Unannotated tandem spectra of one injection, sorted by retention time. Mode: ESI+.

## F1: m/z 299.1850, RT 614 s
**major [above 40% of base peak]** 299.1846
**moderate [10-40%]** 133.0842	184.8895	283.1807
**minor [below 10%]** 89.0560	90.9781	129.9828	159.1169	159.9950	173.0127	175.0280	213.0678	232.1213	251.9097	297.1527	297.3063

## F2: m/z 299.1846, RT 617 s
**major [above 40% of base peak]** 299.1841
**moderate [10-40%]** 283.1744
**minor [below 10%]** 89.0583	132.9965	133.0634	151.0906	191.0240	201.0851	213.0109	231.0647	253.1366	253.1836	254.2413	255.1465

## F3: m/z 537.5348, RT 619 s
**major [above 40% of base peak]** 282.2787	537.5383
**moderate [10-40%]** 281.2961	283.2808	299.3136	401.3332
**minor [below 10%]** 212.0950	232.8948	254.1067	254.2504	282.1826	284.2839	302.0106	315.9599	367.8546	372.8403	499.0192	535.4413

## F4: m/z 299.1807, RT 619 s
**major [above 40% of base peak]** 299.1826
**moderate [10-40%]** 283.1762
**minor [below 10%]** 103.0381	129.9880	132.9831	166.9668	175.1242	184.8944	200.0349	202.9006	253.1849	255.0291	281.1630

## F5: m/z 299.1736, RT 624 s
**major [above 40% of base peak]** 283.1783
**moderate [10-40%]** 89.0676	132.9881	154.0513	177.1009	185.8831	243.0944	253.1779	254.2377	255.1511	271.1840	272.2122	297.1277

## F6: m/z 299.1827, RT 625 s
**major [above 40% of base peak]** 299.1817
**moderate [10-40%]** 283.1761
**minor [below 10%]** 80.9478	87.0420	89.0578	92.0536	129.9856	159.1191	191.0290	239.1533	253.1811	253.9947	284.1785

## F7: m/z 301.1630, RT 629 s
**major [above 40% of base peak]** 299.1834
**moderate [10-40%]** 177.1083	301.1640
**minor [below 10%]** 89.0494	133.9749	134.9987	135.1152	141.9806	164.9079	213.0936	217.0844	275.0870	283.1631	283.1942	284.2959	299.0918
